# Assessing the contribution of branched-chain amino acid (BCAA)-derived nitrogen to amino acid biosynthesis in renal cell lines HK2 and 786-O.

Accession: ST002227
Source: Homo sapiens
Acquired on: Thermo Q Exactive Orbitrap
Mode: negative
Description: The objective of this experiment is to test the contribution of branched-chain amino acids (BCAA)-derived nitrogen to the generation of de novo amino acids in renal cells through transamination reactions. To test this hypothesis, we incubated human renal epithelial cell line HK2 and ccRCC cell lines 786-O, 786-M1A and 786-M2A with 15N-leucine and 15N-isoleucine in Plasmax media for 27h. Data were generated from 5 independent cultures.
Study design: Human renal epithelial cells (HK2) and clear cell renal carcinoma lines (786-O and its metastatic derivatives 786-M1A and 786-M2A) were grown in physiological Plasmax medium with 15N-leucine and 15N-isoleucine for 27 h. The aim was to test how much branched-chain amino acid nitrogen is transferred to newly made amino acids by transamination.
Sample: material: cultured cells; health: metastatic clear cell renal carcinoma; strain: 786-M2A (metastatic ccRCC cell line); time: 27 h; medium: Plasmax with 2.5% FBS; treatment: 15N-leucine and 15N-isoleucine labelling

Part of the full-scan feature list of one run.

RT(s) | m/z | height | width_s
632 | 143.046 | 1.9e5 | 9
632 | 491.077 | 1.7e5 | 9
632 | 260.088 | 1.6e5 | 13
632 | 100.040 | 1.5e5 | 14
633 | 153.033 | 8.4e5 | 11
633 | 114.936 | 3.2e5 | 5
633 | 144.066 | 1.8e5 | 18
633 | 135.540 | 9.3e4 | 14
633 | 105.055 | 8.7e4 | 15
634 | 147.036 | 5.8e5 | 8
634 | 87.055 | 9.4e4 | 13
635 | 475.111 | 8.0e5 | 11
635 | 306.132 | 5.4e5 | 5
635 | 497.093 | 4.0e5 | 16
635 | 476.108 | 3.9e5 | 10
635 | 306.016 | 3.2e5 | 19
635 | 115.040 | 2.9e5 | 203
635 | 157.087 | 2.0e5 | 9
635 | 102.059 | 2.0e5 | 9
635 | 357.133 | 1.8e5 | 9
635 | 203.000 | 1.8e5 | 11
636 | 125.900 | 4.8e5 | 11
636 | 293.099 | 4.4e5 | 16
636 | 331.045 | 3.9e5 | 13
636 | 306.041 | 3.3e5 | 15
636 | 208.020 | 2.3e5 | 11
636 | 184.001 | 1.8e5 | 18
636 | 207.102 | 1.6e5 | 211
636 | 236.976 | 1.0e5 | 15
636 | 186.025 | 8.2e4 | 19
638 | 129.019 | 5.3e5 | 16
638 | 98.967 | 4.8e5 | 8
638 | 234.978 | 3.5e5 | 14
638 | 498.091 | 2.4e5 | 14
638 | 92.021 | 1.8e5 | 408
638 | 261.028 | 1.6e5 | 11
638 | 250.093 | 6.9e4 | 13
638 | 488.161 | 6.8e4 | 13
639 | 231.062 | 5.9e5 | 14
639 | 317.074 | 2.1e5 | 11
639 | 221.181 | 2.1e5 | 8
639 | 332.042 | 1.8e5 | 9
639 | 168.024 | 8.2e4 | 13
639 | 205.048 | 8.1e4 | 9
640 | 337.062 | 7.3e5 | 11
640 | 245.971 | 6.8e5 | 21
640 | 267.072 | 5.4e5 | 12
640 | 204.051 | 5.1e5 | 13
640 | 146.058 | 4.2e5 | 15
640 | 146.093 | 3.0e5 | 13
640 | 338.059 | 2.3e5 | 13
640 | 665.105 | 1.8e5 | 14
642 | 521.131 | 6.4e5 | 10
642 | 202.003 | 6.1e5 | 19
642 | 294.096 | 2.2e5 | 16
642 | 306.128 | 1.8e5 | 9
642 | 265.083 | 1.5e5 | 15
642 | 232.059 | 1.0e5 | 11
642 | 102.045 | 9.6e4 | 15
642 | 99.081 | 8.0e4 | 16
643 | 183.970 | 3.4e5 | 14
643 | 146.060 | 3.2e5 | 10
643 | 201.981 | 2.0e5 | 16
643 | 384.081 | 1.5e5 | 9
643 | 147.066 | 1.3e5 | 18
643 | 562.035 | 1.3e5 | 11
644 | 361.101 | 3.8e5 | 11
644 | 321.007 | 2.5e5 | 18
644 | 246.968 | 1.9e5 | 11
644 | 543.113 | 1.5e5 | 9
644 | 318.022 | 9.5e4 | 10
645 | 121.029 | 8.5e5 | 29
645 | 129.038 | 7.0e5 | 10
645 | 383.083 | 6.3e5 | 11
645 | 125.900 | 5.7e5 | 5
645 | 261.072 | 3.9e5 | 13
645 | 98.025 | 3.8e5 | 436
645 | 684.083 | 2.5e5 | 11
645 | 429.104 | 2.1e5 | 8
645 | 243.062 | 2.0e5 | 14
645 | 215.960 | 1.5e5 | 10
645 | 506.098 | 1.1e5 | 8
645 | 166.050 | 9.7e4 | 11
645 | 552.118 | 9.1e4 | 6
647 | 388.013 | 4.4e5 | 9
647 | 215.046 | 1.6e5 | 6
647 | 114.936 | 1.6e5 | 9
647 | 451.086 | 1.4e5 | 8
647 | 203.834 | 1.4e5 | 46
647 | 93.019 | 1.2e5 | 6
647 | 78.958 | 1.2e5 | 8
647 | 213.078 | 1.1e5 | 81
647 | 302.099 | 1.1e5 | 9
647 | 195.050 | 1.1e5 | 15
647 | 574.100 | 9.3e4 | 6
648 | 236.030 | 5.9e5 | 11
648 | 121.040 | 5.7e5 | 52
648 | 397.988 | 3.2e5 | 10
648 | 471.104 | 3.1e5 | 9
648 | 225.099 | 2.6e5 | 10
648 | 405.065 | 1.4e5 | 10
648 | 223.134 | 1.1e5 | 44
648 | 465.990 | 1.1e5 | 5
648 | 214.080 | 9.6e4 | 10
648 | 565.095 | 9.0e4 | 11
648 | 242.103 | 8.5e4 | 37
648 | 240.044 | 8.1e4 | 6
648 | 412.031 | 8.0e4 | 6
648 | 313.973 | 6.8e4 | 8
648 | 620.120 | 6.4e4 | 6
649 | 133.033 | 5.6e5 | 4
649 | 398.985 | 1.3e5 | 10
649 | 322.007 | 1.1e5 | 8
650 | 80.012 | 2.5e5 | 20
650 | 133.014 | 1.4e5 | 13
650 | 189.076 | 1.1e5 | 25
650 | 216.830 | 9.6e4 | 53
650 | 227.201 | 9.1e4 | 63
650 | 187.061 | 8.9e4 | 11
650 | 244.118 | 8.4e4 | 18
650 | 233.030 | 8.1e4 | 5
650 | 173.045 | 8.1e4 | 17
650 | 113.061 | 8.0e4 | 42
650 | 270.006 | 7.9e4 | 5
650 | 256.236 | 6.1e4 | 17
652 | 103.999 | 7.7e5 | 67
652 | 147.030 | 7.0e5 | 11
652 | 84.009 | 6.3e5 | 47
652 | 301.065 | 5.1e5 | 18
652 | 125.900 | 4.9e5 | 10
652 | 369.067 | 1.6e5 | 10
652 | 94.993 | 1.3e5 | 6
652 | 239.059 | 1.0e5 | 82
652 | 117.055 | 9.8e4 | 7
652 | 221.150 | 7.4e4 | 43
652 | 130.095 | 5.9e4 | 9
653 | 302.062 | 2.4e5 | 19
653 | 212.834 | 1.9e5 | 47
653 | 205.832 | 1.2e5 | 50
653 | 281.248 | 7.6e4 | 41
653 | 279.083 | 5.5e4 | 6
654 | 130.051 | 3.9e5 | 13
654 | 80.965 | 3.1e5 | 58
654 | 132.046 | 2.0e5 | 16
654 | 131.048 | 7.2e4 | 10
654 | 304.115 | 6.6e4 | 11
654 | 457.081 | 6.2e4 | 8
654 | 245.102 | 6.0e4 | 17
654 | 201.076 | 5.7e4 | 9
655 | 107.934 | 3.4e5 | 44
655 | 265.067 | 1.1e5 | 8
655 | 157.050 | 1.0e5 | 14
655 | 461.096 | 8.9e4 | 9
655 | 324.044 | 7.8e4 | 11
655 | 156.030 | 6.7e4 | 10
655 | 276.931 | 6.6e4 | 6
655 | 139.023 | 5.9e4 | 6
655 | 462.093 | 5.7e4 | 9
655 | 141.923 | 5.5e4 | 16
657 | 191.019 | 8.0e5 | 35
657 | 89.037 | 7.8e5 | 14
657 | 288.046 | 7.1e5 | 13
657 | 155.009 | 3.9e5 | 13
657 | 115.920 | 3.5e5 | 13
657 | 173.009 | 3.2e5 | 8
657 | 187.987 | 2.1e5 | 13
657 | 306.992 | 1.6e5 | 15
657 | 483.077 | 1.5e5 | 9
657 | 309.031 | 1.5e5 | 10
657 | 172.025 | 1.5e5 | 44
657 | 343.124 | 1.2e5 | 13
657 | 111.009 | 1.2e5 | 11
657 | 216.012 | 9.9e4 | 8
657 | 345.029 | 9.0e4 | 16
657 | 478.066 | 8.2e4 | 6
657 | 310.028 | 7.9e4 | 10
657 | 456.084 | 7.4e4 | 10
657 | 307.114 | 6.2e4 | 19
657 | 180.066 | 6.0e4 | 13
657 | 215.056 | 5.5e4 | 11
657 | 500.048 | 5.4e4 | 8
658 | 114.019 | 7.5e5 | 14
658 | 231.955 | 3.1e5 | 9
658 | 251.165 | 2.0e5 | 616
658 | 194.004 | 1.7e5 | 16
658 | 135.971 | 1.3e5 | 82
658 | 442.069 | 1.1e5 | 9
658 | 143.975 | 1.1e5 | 10
658 | 331.013 | 1.0e5 | 10
658 | 443.066 | 8.9e4 | 8
658 | 307.125 | 8.6e4 | 10
658 | 486.032 | 7.5e4 | 5
658 | 307.992 | 7.2e4 | 9
658 | 105.055 | 6.6e4 | 40
658 | 127.040 | 6.6e4 | 9
658 | 332.010 | 6.3e4 | 10
658 | 195.001 | 5.4e4 | 15
659 | 383.972 | 3.9e5 | 16
659 | 132.034 | 3.4e5 | 13
659 | 160.061 | 2.2e5 | 13
